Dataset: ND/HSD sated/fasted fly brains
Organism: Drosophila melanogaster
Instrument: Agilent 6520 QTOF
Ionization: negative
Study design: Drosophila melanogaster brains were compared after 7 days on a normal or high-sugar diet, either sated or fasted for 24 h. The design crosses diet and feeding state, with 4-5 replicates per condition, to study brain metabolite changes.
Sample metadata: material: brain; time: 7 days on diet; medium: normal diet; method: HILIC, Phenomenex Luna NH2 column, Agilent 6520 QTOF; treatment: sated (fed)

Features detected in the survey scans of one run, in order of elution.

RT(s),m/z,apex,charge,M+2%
768,516.856,1.0e3,-,-
768,544.899,9.7e2,-,-
768,691.977,8.0e2,-,-
769,344.943,2.5e3,-,-
769,340.988,2.3e3,-,-
769,360.986,1.3e3,-,-
769,556.931,1.3e3,-,-
769,562.819,9.9e2,-,-
769,428.016,9.7e2,-,-
769,622.862,8.5e2,-,-
769,224.023,8.0e2,-,-
770,402.984,1.9e3,-,-
770,346.936,9.9e2,-,-
770,320.905,9.6e2,-,-
770,446.965,9.5e2,-,-
770,258.924,8.3e2,-,-
770,198.896,8.2e2,-,-
770,533.979,8.1e2,-,-
770,420.930,7.6e2,-,-
770,115.076,7.4e2,-,-
770,696.966,7.2e2,-,-
770,436.873,7.2e2,-,-
771,376.905,1.6e3,-,-
771,422.990,1.5e3,-,-
771,652.851,1.2e3,-,-
771,490.914,1.1e3,-,-
771,592.843,1.0e3,-,-
771,734.858,9.1e2,-,-
771,256.923,9.1e2,-,-
771,674.851,8.1e2,-,-
771,206.967,7.1e2,-,-
772,614.967,1.9e3,-,-
772,470.027,8.6e2,-,-
772,640.794,8.3e2,-,-
773,466.949,1.8e3,-,-
773,402.908,1.1e3,-,-
773,442.989,9.9e2,-,-
773,516.844,8.7e2,-,-
773,572.914,8.3e2,-,-
774,258.985,2.0e3,-,-
774,474.938,1.9e3,-,-
774,400.865,1.3e3,-,-
774,570.859,1.2e3,-,-
774,540.905,9.3e2,-,-
775,262.941,1.9e3,-,-
775,440.928,1.6e3,-,-
775,183.005,1.5e3,-,-
775,416.897,1.1e3,-,-
775,257.044,1.0e3,-,-
775,408.905,9.9e2,-,-
775,548.943,9.8e2,-,-
775,227.202,8.0e2,-,-
775,298.926,7.2e2,-,-
776,508.996,2.5e3,-,-
776,392.935,2.5e3,-,-
776,384.951,1.8e3,-,-
776,255.232,1.7e3,-,-
776,99.006,1.6e3,-,-
776,156.986,9.8e2,-,-
776,171.138,9.3e2,-,-
776,512.830,8.6e2,-,-
776,346.930,7.7e2,-,-
776,464.905,7.5e2,-,-
777,392.856,9.7e2,-,-
777,396.966,8.1e2,-,-
777,330.993,7.7e2,-,-
777,394.854,7.1e2,-,-
777,616.801,7.1e2,-,-
777,344.864,7.1e2,-,-
778,358.943,2.4e3,-,-
778,302.948,2.0e3,-,-
778,458.908,1.2e3,-,-
778,522.908,1.1e3,-,-
778,292.891,9.9e2,-,-
778,408.909,9.4e2,-,-
778,644.825,7.8e2,-,-
779,286.904,2.0e3,-,-
779,264.924,7.8e2,-,-
779,350.867,7.7e2,-,-
779,248.894,7.3e2,-,-
780,127.000,1.8e3,-,-
780,462.921,1.3e3,-,-
780,402.992,1.2e3,-,-
780,230.926,9.9e2,-,-
780,292.896,9.9e2,-,-
780,556.943,9.8e2,-,-
780,288.904,8.0e2,-,-
782,492.894,1.2e3,-,-
782,534.814,1.1e3,-,-
782,402.902,9.9e2,-,-
782,336.955,9.4e2,-,-
783,164.975,1.6e3,-,-
783,824.725,8.6e2,-,-
783,204.911,8.6e2,-,-
783,428.938,7.8e2,-,-
784,562.805,8.8e2,-,-
784,280.905,8.2e2,-,-
785,156.952,1.6e3,-,-
786,416.891,1.3e3,-,-
786,506.831,1.1e3,-,-
786,174.956,1.0e3,-,-
787,466.952,1.2e3,-,-
787,408.834,8.0e2,-,-
787,590.950,7.5e2,-,-
788,238.957,1.3e3,-,-
788,402.986,1.0e3,-,-
788,628.853,8.5e2,-,-
788,556.935,8.1e2,-,-
789,440.944,1.3e3,-,-
789,450.828,1.0e3,-,-
789,556.801,8.5e2,-,-
789,206.963,7.2e2,-,-
790,283.264,1.2e3,-,-
790,360.986,1.0e3,-,-
790,162.962,7.7e2,-,-
790,492.901,7.6e2,-,-
791,400.867,2.3e3,-,-
791,358.943,2.0e3,-,-
791,344.953,1.9e3,-,-
791,262.944,1.8e3,-,-
791,94.981,1.8e3,-,-
791,180.948,1.5e3,-,-
791,434.859,1.3e3,-,-
791,354.862,1.2e3,-,-
791,458.902,1.0e3,-,-
791,320.905,9.0e2,-,-
791,115.078,7.8e2,-,-
792,134.972,1.1e3,-,-
792,174.954,1.1e3,-,-
792,612.794,1.0e3,-,-
792,456.838,9.7e2,-,-
792,506.839,9.1e2,-,-
792,392.857,9.0e2,-,-
792,326.910,8.8e2,-,-
792,562.809,8.1e2,-,-
792,416.840,7.9e2,-,-
792,256.926,7.3e2,-,-
793,540.827,1.0e3,-,-
793,464.906,9.4e2,-,-
793,296.930,7.1e2,-,-
793,462.925,7.1e2,-,-
794,512.831,1.0e3,-,-
794,416.898,8.3e2,-,-
796,392.864,1.0e3,-,-
796,594.785,9.6e2,-,-
797,336.901,1.1e3,-,-
798,562.797,7.0e2,-,-
799,358.940,1.8e3,-,-
799,458.829,8.7e2,-,-
800,304.933,1.4e3,-,-
800,410.896,8.1e2,-,-
800,247.986,7.9e2,-,-
801,230.922,1.2e3,-,-
801,164.969,1.1e3,-,-
801,244.905,8.6e2,-,-
801,402.994,7.0e2,-,-
804,334.895,2.5e3,-,-
804,340.991,1.0e3,-,-
804,594.779,7.7e2,-,-
805,426.957,1.2e3,-,-
805,336.905,9.5e2,-,-
805,171.137,9.4e2,-,-
805,336.958,7.5e2,-,-
806,156.985,1.1e3,-,-
806,506.828,8.6e2,-,-
806,280.902,7.5e2,-,-
807,155.948,6.9e2,-,-
808,286.902,1.7e3,-,-
808,440.865,9.1e2,-,-
808,458.833,7.0e2,-,-
809,220.944,8.3e2,-,-
810,344.867,1.1e3,-,-
811,310.932,1.8e3,-,-
811,164.969,1.3e3,-,-
811,143.107,1.1e3,-,-
811,178.980,1.1e3,-,-
811,244.908,1.1e3,-,-
811,522.808,7.2e2,-,-
812,162.962,8.6e2,-,-
813,235.181,7.4e2,-,-
813,285.101,7.3e2,-,-
814,292.901,7.3e2,-,-
815,350.868,1.5e3,-,-
816,214.932,8.8e2,-,-
816,983.991,7.1e2,-,-
817,246.899,1.6e3,-,-
817,177.983,1.1e3,-,-
818,416.843,1.1e3,-,-
819,358.937,1.0e3,-,-
820,135.029,1.3e3,-,-
821,336.956,7.5e2,-,-
824,220.942,8.1e2,-,-
824,292.894,7.8e2,-,-
824,257.045,7.0e2,-,-
825,156.953,2.3e3,-,-
825,164.967,1.3e3,-,-
825,238.959,8.4e2,-,-
826,174.952,1.1e3,-,-
826,233.047,7.0e2,-,-
827,164.972,1.4e3,-,-
